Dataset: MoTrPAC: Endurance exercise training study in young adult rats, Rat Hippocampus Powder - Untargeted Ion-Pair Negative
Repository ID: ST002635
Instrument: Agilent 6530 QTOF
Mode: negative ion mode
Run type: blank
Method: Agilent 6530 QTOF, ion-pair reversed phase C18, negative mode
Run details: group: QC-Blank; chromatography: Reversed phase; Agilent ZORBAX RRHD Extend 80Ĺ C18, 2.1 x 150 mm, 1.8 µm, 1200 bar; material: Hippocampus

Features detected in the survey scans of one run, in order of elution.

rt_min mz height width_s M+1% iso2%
6.81 424.001 2.0e3 27 - -
6.81 606.970 1.9e3 51 - -
6.81 670.981 1.4e3 51 - -
6.81 492.945 1.2e3 16 - -
6.81 556.874 1.1e3 16 - -
6.81 512.018 8.1e2 8 - -
6.81 514.120 7.4e2 17 - -
6.81 644.881 7.3e2 7 - -
6.81 830.945 7.0e2 8 - -
6.82 484.975 1.5e3 89 - -
6.82 744.901 1.2e3 9 - -
6.82 486.975 1.1e3 14 - -
6.82 629.993 9.8e2 21 - -
6.82 584.934 9.6e2 8 - -
6.82 670.887 8.8e2 9 - -
6.82 820.869 7.8e2 18 - -
6.82 158.939 7.2e2 9 - -
6.82 766.943 7.2e2 4 - -
6.84 740.924 1.5e3 6 - -
6.84 642.948 1.5e3 10 - -
6.84 223.020 1.4e3 70 - -
6.84 476.962 1.4e3 8 - -
6.84 623.975 1.1e3 64 - -
6.84 630.961 8.3e2 10 - -
6.84 768.981 8.1e2 9 - -
6.86 728.962 1.7e3 17 - -
6.86 500.958 1.5e3 22 - -
6.86 742.903 1.3e3 12 - -
6.86 458.927 1.2e3 28 - -
6.86 601.962 1.0e3 8 - -
6.86 848.921 9.3e2 10 - -
6.86 608.962 9.1e2 5 - -
6.86 650.946 8.6e2 7 - -
6.86 756.939 7.9e2 14 - -
6.86 690.967 7.8e2 9 - -
6.86 957.968 7.5e2 25 - -
6.87 752.981 1.2e3 76 - -
6.87 560.945 1.2e3 8 - -
6.87 683.939 1.1e3 7 - -
6.87 864.934 8.3e2 13 - -
6.87 701.925 7.5e2 23 - -
6.87 818.881 7.3e2 5 - -
6.89 374.926 1.6e3 13 - -
6.89 626.929 1.6e3 15 - -
6.89 706.946 1.4e3 40 - -
6.89 610.904 1.1e3 10 - -
6.89 544.923 1.0e3 9 - -
6.89 508.960 7.1e2 11 - -
6.91 490.986 1.9e3 56 - -
6.91 656.955 1.2e3 13 - -
6.91 502.896 1.1e3 15 - -
6.91 870.956 9.1e2 15 - -
6.92 483.958 1.3e3 11 - -
6.92 782.925 1.3e3 47 - -
6.92 519.940 1.2e3 8 - -
6.92 507.001 1.1e3 17 - -
6.92 543.937 9.1e2 7 - -
6.92 641.947 8.8e2 39 - -
6.92 688.867 8.1e2 7 - -
6.92 568.961 7.6e2 14 - -
6.92 699.927 7.1e2 10 - -
6.92 802.873 7.0e2 7 - -
6.94 481.987 2.0e3 52 - -
6.94 576.934 1.9e3 46 - -
6.94 574.951 1.7e3 27 - -
6.94 456.937 1.6e3 29 - -
6.94 465.987 9.0e2 20 - -
6.94 614.915 8.1e2 20 - -
6.94 760.881 7.6e2 9 - -
6.94 723.947 7.1e2 9 - -
6.94 900.890 7.0e2 8 - -
6.96 616.932 1.6e3 7 - -
6.96 438.968 1.2e3 32 - -
6.96 648.963 9.5e2 21 - -
6.96 388.030 9.2e2 23 - -
6.96 736.891 9.2e2 15 - -
6.96 497.000 8.6e2 7 - -
6.96 631.968 8.6e2 7 - -
6.96 632.887 8.2e2 9 - -
6.96 478.880 8.1e2 8 - -
6.97 540.924 1.4e3 10 - -
6.97 724.946 1.2e3 12 - -
6.97 642.939 1.1e3 11 - -
6.97 552.884 1.1e3 6 - -
6.97 532.969 9.7e2 5 - -
6.99 441.969 1.2e3 11 - -
6.99 625.942 9.3e2 13 - -
6.99 744.929 8.1e2 11 - -
6.99 672.954 7.6e2 7 - -
6.99 659.931 7.6e2 16 - -
6.99 710.913 7.5e2 7 - -
6.99 708.872 7.5e2 6 - -
6.99 585.933 7.0e2 9 - -
7.01 564.977 1.6e3 15 - -
7.01 712.867 8.1e2 9 - -
7.02 514.952 1.3e3 12 - -
7.02 550.889 1.0e3 24 - -
7.02 644.913 9.5e2 10 - -
7.02 686.895 9.3e2 10 - -
7.02 744.903 8.9e2 9 - -
7.02 846.948 8.6e2 14 - -
7.02 595.956 8.1e2 11 - -
7.02 617.933 7.1e2 14 - -
7.04 682.953 1.9e3 16 - -
7.04 608.965 1.1e3 9 - -
7.04 671.980 9.2e2 13 - -
7.04 528.964 8.2e2 10 - -
7.06 740.931 1.6e3 43 - -
7.06 742.914 1.1e3 14 - -
7.06 688.958 1.1e3 19 - -
7.06 551.023 1.0e3 9 - -
7.06 525.954 1.0e3 17 - -
7.06 630.867 8.2e2 13 - -
7.07 702.913 1.1e3 13 - -
7.07 358.964 9.3e2 9 - -
7.07 633.025 7.9e2 14 - -
7.07 352.948 7.9e2 7 - -
7.07 559.945 7.7e2 17 - -
7.07 672.876 7.7e2 7 - -
7.07 219.977 7.4e2 15 - -
7.09 602.954 1.2e3 10 - -
7.09 614.979 1.1e3 20 - -
7.09 532.926 9.6e2 14 - -
7.09 632.950 9.1e2 9 - -
7.09 374.930 7.3e2 8 - -
7.11 534.921 1.9e3 32 - -
7.11 536.920 1.4e3 15 - -
7.11 547.992 1.2e3 31 - -
7.11 550.955 1.2e3 10 - -
7.11 776.919 1.1e3 15 - -
7.11 840.919 1.1e3 23 - -
7.11 601.941 1.1e3 6 - -
7.11 625.948 9.5e2 5 - -
7.11 390.001 9.2e2 12 - -
7.11 452.928 8.9e2 8 - -
7.12 494.927 1.4e3 5 - -
7.12 583.959 1.3e3 12 - -
7.12 467.016 1.0e3 9 - -
7.12 718.910 9.5e2 17 - -
7.12 384.920 8.2e2 16 - -
7.14 616.921 2.0e3 13 - -
7.14 594.932 1.5e3 5 - -
7.14 486.973 1.1e3 34 - -
7.14 599.961 1.1e3 49 - -
7.14 560.959 9.8e2 6 - -
7.14 318.974 8.4e2 26 - -
7.14 416.927 7.9e2 10 - -
7.14 768.972 7.6e2 11 - -
7.14 614.921 7.3e2 4 - -
7.16 564.972 1.8e3 10 - -
7.16 624.944 1.5e3 29 - -
7.16 119.947 1.2e3 13 - -
7.16 620.999 1.2e3 58 - -
7.16 822.932 1.2e3 9 - -
7.16 460.919 1.1e3 11 - -
7.16 647.972 1.1e3 6 - -
7.16 359.030 1.1e3 10 - -
7.16 922.923 8.6e2 6 - -
7.16 670.002 8.4e2 34 - -
7.16 743.900 7.6e2 19 - -
7.16 468.962 7.4e2 11 - -
7.17 536.912 1.5e3 18 - -
7.17 688.974 1.3e3 47 - -
7.17 501.957 1.3e3 19 - -
7.17 620.904 1.2e3 5 - -
7.17 519.938 1.0e3 8 - -
7.17 670.885 8.0e2 11 - -
7.17 692.930 7.8e2 9 - -
7.19 698.935 1.9e3 69 52 -
7.19 442.969 1.6e3 34 - -
7.19 670.979 1.6e3 28 - -
7.19 526.963 1.3e3 13 - -
7.19 438.971 1.1e3 10 - -
7.19 470.031 1.0e3 9 - -
7.19 452.937 9.3e2 5 - -
7.19 399.984 8.8e2 14 - -
7.19 668.932 8.7e2 20 - -
7.19 543.005 7.5e2 21 - -
7.21 382.012 1.3e3 44 - -
7.21 538.933 1.2e3 8 - -
7.21 706.956 1.2e3 14 46 -
7.21 458.929 1.1e3 7 - -
7.21 512.922 1.1e3 16 - -
7.21 595.990 9.1e2 25 - -
7.21 701.912 9.0e2 7 - -
7.21 824.919 8.6e2 9 - -
7.21 711.990 8.3e2 10 - -
7.21 554.880 8.1e2 17 - -
7.21 337.235 8.1e2 8 - -
7.21 676.890 7.9e2 8 - -
7.21 820.872 7.3e2 12 - -
7.22 513.989 1.0e3 55 - -
7.22 638.882 1.0e3 5 - -
7.22 610.901 9.6e2 11 - -
7.22 744.988 9.3e2 43 - -
7.22 652.922 9.0e2 14 - -
7.22 543.941 8.8e2 11 - -
7.22 374.929 8.8e2 16 - -
7.22 548.967 8.5e2 11 - -
7.22 736.878 7.8e2 6 - -
